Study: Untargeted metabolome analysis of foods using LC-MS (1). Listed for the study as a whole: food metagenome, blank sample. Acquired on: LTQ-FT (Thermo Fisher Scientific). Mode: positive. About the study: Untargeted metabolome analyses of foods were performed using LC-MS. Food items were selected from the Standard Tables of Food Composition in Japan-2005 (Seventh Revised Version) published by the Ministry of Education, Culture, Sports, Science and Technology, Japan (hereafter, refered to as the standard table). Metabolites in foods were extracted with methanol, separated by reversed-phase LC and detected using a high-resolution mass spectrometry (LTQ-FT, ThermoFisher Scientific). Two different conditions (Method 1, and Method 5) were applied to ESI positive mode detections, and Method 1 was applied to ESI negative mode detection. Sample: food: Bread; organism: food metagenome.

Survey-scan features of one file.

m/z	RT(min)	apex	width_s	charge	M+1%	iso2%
1145.186	43.46	5.0e4	20	-	-	-
921.637	43.46	4.0e4	16	-	-	-
1111.917	43.46	3.5e4	11	-	-	-
921.780	43.46	3.2e4	12	-	-	-
1075.078	43.50	6.6e4	20	-	-	-
921.495	43.50	4.3e4	16	-	-	-
1010.454	43.50	3.8e4	16	-	-	-
1144.913	43.50	3.1e4	12	3	178	-
1074.574	43.54	7.3e4	14	3	126	-
1085.076	43.54	5.1e4	14	-	-	-
1010.400	43.54	4.9e4	12	-	-	-
921.209	43.54	4.4e4	14	-	-	-
1073.548	43.54	4.1e4	26	-	-	-
1084.909	43.54	3.8e4	21	-	-	-
1075.412	43.54	3.7e4	21	-	-	-
1079.590	43.54	3.7e4	12	-	-	-
1010.754	43.54	3.4e4	12	-	-	-
1145.044	43.54	3.0e4	20	-	-	-
1073.918	43.58	4.7e4	9	2	74	-
1010.519	43.58	4.2e4	20	-	-	-
1073.801	43.58	3.5e4	14	-	-	-
1226.909	43.58	2.5e4	18	-	-	-
1057.735	43.62	9.7e4	9	2	86	-
907.059	43.62	9.5e4	11	-	-	-
1115.004	43.62	6.0e4	9	-	-	-
907.347	43.62	4.9e4	14	-	-	-
907.202	43.62	4.4e4	17	-	-	-
841.120	43.62	4.2e4	15	-	-	-
1131.562	43.62	4.2e4	16	-	-	-
1056.065	43.62	4.1e4	9	-	-	-
1020.118	43.62	3.0e4	12	-	-	-
1133.513	43.62	2.4e4	13	-	-	-
1057.903	43.66	8.0e4	17	3	103	-
906.915	43.66	6.8e4	14	-	-	-
1073.862	43.66	5.0e4	20	-	-	-
1056.262	43.66	3.7e4	13	-	-	-
1058.069	43.69	8.5e4	16	-	-	-
1058.401	43.69	5.4e4	15	-	-	-
1381.034	43.69	3.9e4	28	-	-	-
424.955	43.69	3.3e4	45	-	-	-
906.774	43.69	3.0e4	15	-	-	-
1085.245	43.69	3.0e4	18	-	-	-
460.368	43.69	2.3e4	42	-	-	-
863.436	43.73	2.2e4	14	-	-	-
789.184	43.76	4.4e4	24	-	-	-
1124.572	43.76	3.0e4	22	-	-	-
845.073	43.82	2.6e4	113	-	-	-
960.953	43.82	2.5e4	18	-	-	-
690.540	43.86	5.9e4	38	-	-	-
613.818	43.86	5.7e4	41	-	-	-
552.438	43.86	3.7e4	41	-	-	-
394.602	43.86	3.2e4	23	-	-	-
1144.580	43.89	2.3e4	20	-	-	-
948.569	43.96	3.5e4	12	-	-	-
1207.906	44.03	7.5e4	11	-	-	-
929.758	44.03	5.7e4	17	-	-	-
1084.555	44.03	5.1e4	11	-	-	-
1381.008	44.03	4.5e4	15	-	-	-
1148.113	44.06	8.1e4	13	-	-	-
635.792	44.06	8.0e4	11	-	-	-
1207.572	44.06	7.0e4	15	1	36	-
1084.496	44.06	6.7e4	13	-	-	-
1208.241	44.06	5.2e4	11	-	-	-
976.146	44.06	5.1e4	20	-	-	-
552.427	44.06	4.4e4	28	-	-	-
1270.582	44.06	4.4e4	17	1	94	-
424.946	44.06	3.7e4	15	-	-	-
394.594	44.06	3.4e4	33	-	-	-
460.358	44.06	2.9e4	15	-	-	-
1353.986	44.06	2.4e4	19	-	-	-
502.207	44.06	2.4e4	15	-	-	-
1027.473	44.10	8.8e4	11	-	-	-
690.528	44.10	6.5e4	28	-	-	-
613.805	44.10	6.5e4	26	-	-	-
1027.624	44.10	5.8e4	15	-	-	-
1148.232	44.10	5.5e4	13	-	-	-
789.172	44.10	4.8e4	18	-	-	-
1148.412	44.10	4.3e4	9	-	-	-
1027.573	44.10	4.2e4	25	-	-	-
976.047	44.10	4.1e4	19	-	-	-
976.096	44.10	3.8e4	15	-	-	-
929.853	44.10	3.4e4	9	-	-	-
1093.497	44.10	3.1e4	9	-	-	-
920.694	44.10	3.0e4	15	-	-	-
1084.428	44.10	2.8e4	17	-	-	-
1104.821	44.10	2.5e4	15	-	-	-
976.298	44.14	5.3e4	18	-	-	-
1093.756	44.14	4.2e4	17	-	-	-
1148.168	44.14	3.8e4	14	-	-	-
1027.364	44.14	3.3e4	17	-	-	-
996.804	44.17	3.6e4	20	-	-	-
674.480	44.17	2.8e4	100	-	-	-
997.053	44.20	5.6e4	14	-	-	-
822.058	44.20	2.5e4	14	-	-	-
690.541	44.27	7.3e4	12	-	-	-
613.815	44.27	6.6e4	39	-	-	-
552.436	44.27	4.5e4	10	-	-	-
839.161	44.27	4.1e4	111	-	-	-
920.713	44.27	3.7e4	10	-	-	-
966.115	44.37	3.1e4	10	-	-	-
958.533	44.46	4.8e4	10	-	-	-
424.965	44.46	3.4e4	12	-	-	-
958.934	44.50	4.9e4	10	-	-	-
1125.865	44.50	4.0e4	73	-	-	-
958.733	44.50	3.4e4	8	-	-	-
672.055	44.53	3.4e4	8	3	136	-
690.545	44.57	8.4e4	17	-	-	-
552.441	44.57	4.6e4	17	-	-	-
789.189	44.61	5.5e4	17	-	-	-
1011.752	44.67	5.8e4	17	-	-	-
613.823	44.71	7.2e4	27	-	-	-
1074.081	44.74	5.7e4	10	-	-	-
613.689	44.74	3.2e4	102	-	-	-
424.968	44.85	4.3e4	15	-	-	-
1000.965	44.99	7.3e4	13	-	-	-
1000.819	44.99	6.7e4	14	-	-	-
1033.567	44.99	5.9e4	15	-	-	-
1000.680	45.02	8.0e4	12	-	-	-
1437.086	45.06	6.9e4	17	-	-	-
1033.315	45.06	6.0e4	12	-	-	-
1165.184	45.09	7.3e4	15	-	-	-
1264.838	45.09	5.9e4	15	-	-	-
1430.305	45.13	6.6e4	23	-	-	-
460.352	45.13	4.8e4	15	-	-	-
1498.447	45.16	1.0e5	12	-	-	-
1258.634	45.16	9.9e4	34	-	-	-
1430.520	45.16	9.0e4	12	-	-	-
1348.905	45.20	7.2e4	12	-	-	-
760.423	45.20	5.8e4	12	-	-	-
920.714	45.23	5.4e4	18	-	-	-
1257.993	45.26	7.7e4	16	-	-	-
1368.680	45.26	6.8e4	16	-	-	-
1437.039	45.26	6.0e4	24	-	-	-
1209.836	45.30	7.4e4	14	-	-	-
1374.605	45.30	7.2e4	23	-	-	-
1123.594	45.30	7.0e4	18	-	-	-
502.224	45.30	5.3e4	14	-	-	-
789.189	45.33	1.2e5	18	-	-	-
552.440	45.33	9.7e4	18	-	-	-
1499.226	45.33	9.7e4	16	-	-	-
1381.037	45.33	9.5e4	18	-	-	-
1311.156	45.33	7.3e4	18	-	-	-
751.768	45.33	5.2e4	32	-	-	-
1245.928	45.36	1.0e5	10	-	-	-
1165.437	45.36	6.8e4	18	-	-	-
1331.571	45.36	5.8e4	16	-	-	-
560.757	45.36	4.9e4	28	-	-	-
934.198	45.40	5.7e4	8	-	-	-
934.447	45.43	6.9e4	14	-	-	-
1310.987	45.46	1.1e5	16	-	-	-
1348.926	45.46	8.0e4	10	-	-	-
460.373	45.46	5.0e4	14	-	-	-
552.455	45.56	1.0e5	10	-	-	-
1416.502	45.60	1.1e5	18	-	-	-
1368.330	45.60	8.3e4	14	-	-	-
1282.168	45.63	7.6e4	18	-	-	-
394.613	45.63	7.0e4	12	-	-	-
1410.875	45.66	9.5e4	14	-	-	-
1349.554	45.66	8.3e4	16	-	-	-
1423.214	45.69	1.0e5	10	-	-	-
1442.558	45.69	9.6e4	8	-	-	-
424.964	45.69	8.5e4	20	-	-	-
1104.866	45.69	6.6e4	18	-	-	-
1472.266	45.72	1.2e5	18	-	-	-
1307.352	45.72	1.1e5	28	-	-	-
1406.044	45.72	1.0e5	19	-	-	-
1213.931	45.72	9.8e4	14	-	-	-
1405.779	45.72	7.8e4	16	-	-	-
1259.077	45.76	1.1e5	20	-	-	-
552.446	45.76	1.1e5	20	-	-	-
1310.699	45.76	9.4e4	30	-	-	-
559.448	45.76	5.8e4	80	-	-	-
840.140	45.76	5.3e4	39	-	-	-
1429.805	45.79	1.2e5	16	-	-	-
1359.871	45.79	1.1e5	20	-	-	-
1422.542	45.79	9.2e4	12	-	-	-
1353.988	45.79	8.0e4	70	-	-	-
1232.981	45.79	5.6e4	14	-	-	-
1421.332	45.82	1.1e5	20	-	-	-
1467.458	45.82	8.3e4	8	-	-	-
1258.305	45.82	8.0e4	8	-	-	-
1104.845	45.82	7.2e4	16	-	-	-
1400.975	45.86	1.1e5	12	3	128	-
1468.214	45.86	1.1e5	8	-	-	-
1467.736	45.86	1.1e5	10	-	-	-
424.958	45.86	1.0e5	27	-	-	-
1483.170	45.86	9.6e4	16	-	-	-
394.606	45.86	9.6e4	38	-	-	-
920.714	45.86	6.1e4	20	-	-	-
1359.639	45.89	1.1e5	18	-	-	-
1484.520	45.89	8.2e4	29	3	160	-
1297.688	45.89	7.5e4	18	-	-	-
520.211	45.89	5.8e4	14	-	-	-
1284.274	45.92	7.3e4	23	-	-	-
394.599	45.96	9.1e4	16	-	-	-
502.216	45.96	6.4e4	16	-	-	-
1360.954	45.99	1.0e5	22	-	-	-
1258.676	46.05	6.6e4	11	-	-	-
1307.307	46.05	6.4e4	13	-	-	-
1381.068	46.14	9.4e4	11	-	-	-
460.381	46.14	6.1e4	11	-	-	-
1434.900	46.18	1.1e5	10	-	-	-
560.757	46.18	6.3e4	137	-	-	-
1264.152	46.21	1.0e5	13	-	-	-
1262.470	46.21	1.0e5	11	-	-	-
1434.684	46.21	8.8e4	14	-	-	-
1371.978	46.21	8.7e4	13	-	-	-
1434.356	46.24	1.0e5	13	-	-	-
982.255	46.24	9.3e4	10	-	-	-
1472.459	46.24	8.1e4	16	-	-	-
1262.667	46.24	7.2e4	19	-	-	-
1374.605	46.24	7.1e4	14	-	-	-
482.423	46.24	5.3e4	13	-	-	-
1170.886	46.28	1.0e5	11	-	-	-
1310.658	46.28	9.8e4	23	-	-	-
1215.842	46.28	9.5e4	12	-	-	-
1312.115	46.28	6.6e4	15	-	-	-
751.768	46.28	5.9e4	110	-	-	-
982.504	46.31	1.1e5	13	-	-	-
394.613	46.31	1.1e5	27	-	-	-
1368.815	46.31	6.3e4	19	-	-	-
1215.960	46.34	9.9e4	22	-	-	-
1215.766	46.37	9.1e4	24	-	-	-
1337.469	46.40	8.9e4	18	-	-	-
1169.139	46.40	5.8e4	24	-	-	-
1453.384	46.44	9.9e4	10	-	-	-
1236.477	46.44	7.0e4	22	-	-	-
518.088	46.44	4.6e4	18	-	-	-
552.472	46.47	1.1e5	10	-	-	-
394.622	46.47	9.6e4	18	-	-	-
424.978	46.47	8.9e4	14	-	-	-
1498.603	46.47	8.8e4	12	-	-	-
1194.068	46.47	8.1e4	12	-	-	-
1337.074	46.53	1.0e5	16	-	-	-
1434.234	46.57	8.4e4	24	-	-	-
1193.920	46.57	8.1e4	22	-	-	-
1298.820	46.60	9.5e4	24	-	-	-
1430.851	46.60	8.1e4	14	-	-	-
1316.918	46.67	1.1e5	20	-	-	-
690.568	46.67	1.0e5	18	-	-	-
1264.115	46.67	6.7e4	16	-	-	-
613.841	46.70	1.1e5	16	-	-	-
1355.232	46.70	9.4e4	26	-	-	-
1417.663	46.70	7.5e4	17	-	-	-
552.458	46.70	6.4e4	16	-	-	-
1285.993	46.73	1.2e5	16	-	-	-
1285.915	46.73	8.6e4	14	-	-	-
688.873	46.73	8.3e4	16	-	-	-
613.827	46.76	1.1e5	13	-	-	-
1373.984	46.76	9.2e4	12	-	-	-
1430.719	46.76	8.3e4	24	-	-	-
1484.305	46.80	8.1e4	12	-	-	-
1416.835	46.80	8.1e4	16	-	-	-
1374.174	46.83	1.2e5	10	-	-	-
1036.038	46.93	6.6e4	16	-	-	-
1035.787	46.99	6.7e4	15	-	-	-
1348.911	47.02	7.8e4	83	-	-	-
1381.040	47.05	1.1e5	19	-	-	-
1458.946	47.05	6.0e4	23	-	-	-
552.444	47.08	1.1e5	17	-	-	-
1392.323	47.08	1.0e5	9	-	-	-
1130.571	47.12	6.2e4	12	-	-	-
502.221	47.12	5.8e4	11	-	-	-
559.450	47.12	5.7e4	52	-	-	-
482.423	47.12	4.9e4	23	-	-	-
1461.021	47.15	1.2e5	15	-	-	-
1278.640	47.18	1.2e5	17	-	-	-
1326.750	47.18	1.1e5	15	-	-	-
1130.530	47.18	9.4e4	14	-	-	-
1387.877	47.18	9.2e4	15	-	-	-
1458.977	47.18	8.0e4	15	-	-	-
1140.762	47.18	5.5e4	21	-	-	-
424.960	47.21	8.3e4	17	-	-	-
1221.136	47.21	7.2e4	23	-	-	-
1461.289	47.21	6.0e4	19	-	-	-
1227.496	47.21	6.0e4	12	-	-	-
1387.739	47.25	1.2e5	12	-	-	-
1334.321	47.25	7.1e4	17	-	-	-
1331.976	47.28	1.2e5	13	-	-	-
1388.201	47.28	8.9e4	21	-	-	-
1180.402	47.28	8.7e4	23	-	-	-
552.435	47.34	8.0e4	17	-	-	-
1388.059	47.37	1.2e5	15	-	-	-
996.252	47.44	1.1e5	17	-	-	-
789.168	47.44	1.1e5	27	-	-	-
1393.734	47.44	6.1e4	13	-	-	-
1394.833	47.47	1.2e5	15	-	-	-
996.052	47.47	9.0e4	11	-	-	-
1458.788	47.50	1.2e5	17	-	-	-
1394.971	47.50	7.0e4	13	-	-	-
1244.562	47.53	1.2e5	17	2	158	-
1402.151	47.53	1.1e5	17	-	-	-
1458.425	47.53	1.0e5	9	3	215	-
1188.866	47.53	1.0e5	18	-	-	-
1337.394	47.53	6.3e4	17	-	-	-
1395.617	47.56	1.0e5	16	-	-	-
1234.516	47.59	9.1e4	12	-	-	-
1344.014	47.59	7.9e4	17	-	-	-
1234.391	47.63	1.0e5	18	-	-	-
1188.721	47.63	9.8e4	8	-	-	-
1387.383	47.66	1.1e5	12	-	-	-
1188.682	47.66	1.1e5	14	-	-	-
394.607	47.70	6.4e4	27	-	-	-
1337.307	47.73	1.1e5	23	-	-	-
1386.520	47.76	8.9e4	16	-	-	-
1436.684	47.79	9.9e4	18	-	-	-
552.443	47.79	9.1e4	27	-	-	-
424.960	47.79	8.3e4	27	-	-	-
1386.082	47.82	8.0e4	19	-	-	-
482.422	47.82	5.2e4	9	-	-	-
1406.251	47.86	1.1e5	7	-	-	-
1387.598	47.86	9.1e4	10	-	-	-
1363.816	47.86	8.6e4	11	-	-	-
1250.422	47.86	8.4e4	16	-	-	-
615.789	48.24	1.1e5	80	-	-	-
482.099	48.24	1.1e5	52	-	-	-
613.689	48.27	1.2e5	72	-	-	-
920.723	48.27	1.1e5	12	-	-	-
671.961	48.27	1.1e5	70	-	-	-
966.116	48.27	9.2e4	81	-	-	-
845.073	48.31	1.1e5	55	-	-	-
674.480	48.31	1.0e5	70	-	-	-
483.070	48.31	9.7e4	80	-	-	-
483.719	48.34	1.1e5	81	-	-	-
518.835	48.34	1.0e5	72	-	-	-
560.756	48.34	9.6e4	37	-	-	-
518.462	48.37	1.0e5	66	-	-	-
479.849	48.37	1.0e5	72	-	-	-
1442.990	48.40	1.1e5	18	-	-	-
1184.687	48.57	8.4e4	14	-	-	-
1392.694	48.70	1.2e5	30	-	-	-
1442.873	48.70	9.0e4	23	-	-	-
1381.064	48.80	8.6e4	11	-	-	-
1353.977	48.80	8.5e4	19	-	-	-
1438.082	48.83	1.1e5	29	-	-	-
1410.670	48.89	6.8e4	17	-	-	-
480.489	48.89	4.8e4	49	-	-	-
1317.951	48.95	1.2e5	23	-	-	-
1258.027	48.95	9.2e4	23	-	-	-
1283.611	48.95	7.6e4	19	-	-	-
1437.583	48.95	7.2e4	19	-	-	-
1375.804	48.98	5.6e4	20	-	-	-
1353.995	49.01	1.1e5	18	-	-	-
1467.117	49.05	1.0e5	27	-	-	-
1466.733	49.07	4.9e4	10	-	-	-
1036.950	49.14	7.7e4	26	-	-	-
1381.065	49.14	6.1e4	18	-	-	-
1408.183	49.18	6.4e4	20	-	-	-
1257.173	49.18	5.6e4	16	-	-	-
1174.130	49.18	3.9e4	18	-	-	-
1395.446	49.21	6.2e4	18	-	-	-
1037.201	49.21	5.6e4	26	-	-	-
1343.945	49.21	5.6e4	14	-	-	-
1382.266	49.25	4.6e4	16	3	168	-
1343.871	49.28	5.5e4	96	-	-	-
1036.700	49.31	4.2e4	18	-	-	-
995.937	49.45	8.0e4	18	-	-	-
1327.576	49.45	3.9e4	20	3	189	-
837.800	49.48	7.7e4	16	3	185	-
690.539	49.52	9.6e4	46	-	-	-
424.949	49.52	5.6e4	31	-	-	-
417.332	49.55	5.7e4	12	-	-	-
982.184	49.58	7.5e4	10	2	65	-
981.932	49.58	5.0e4	16	2	97	-
1348.912	49.58	3.7e4	21	-	-	-
690.531	49.61	8.3e4	14	-	-	-
570.340	49.68	1.1e5	23	-	-	-
613.815	49.74	9.0e4	44	-	-	-
552.437	49.74	6.4e4	32	-	-	-
1304.050	49.74	4.4e4	13	-	-	-
789.182	49.80	7.5e4	36	-	-	-
424.954	49.80	5.5e4	32	-	-	-
394.600	49.80	5.5e4	42	-	-	-
502.215	49.83	3.9e4	23	-	-	-
1104.838	49.83	3.7e4	29	-	-	-
1471.219	49.86	5.7e4	11	-	-	-
956.129	49.89	4.2e4	7	-	-	-
1347.881	49.92	7.1e4	13	-	-	-
552.445	49.92	6.0e4	37	-	-	-
920.720	49.92	4.3e4	13	-	-	-
789.194	49.95	7.6e4	13	-	-	-
1353.992	49.95	7.0e4	70	-	-	-
1316.467	49.95	5.6e4	17	-	-	-
482.423	49.95	3.0e4	32	-	-	-
1381.044	49.99	6.5e4	13	-	-	-
1254.554	50.02	6.6e4	13	3	176	-
941.167	50.05	9.8e4	11	-	-	-
424.959	50.05	5.7e4	30	-	-	-
613.841	50.14	8.2e4	8	-	-	-
1458.434	50.14	6.4e4	15	-	-	-
1381.065	50.20	5.0e4	18	-	-	-
1104.874	50.20	3.5e4	18	-	-	-
789.207	50.23	7.4e4	18	-	-	-
1333.698	50.23	6.9e4	22	-	-	-
1458.555	50.23	5.1e4	25	-	-	-
1278.147	50.27	6.9e4	17	-	-	-
1348.159	50.27	4.4e4	12	-	-	-
1276.437	50.27	4.0e4	16	-	-	-
1394.290	50.30	9.2e4	39	-	-	-
1458.899	50.30	4.1e4	16	-	-	-
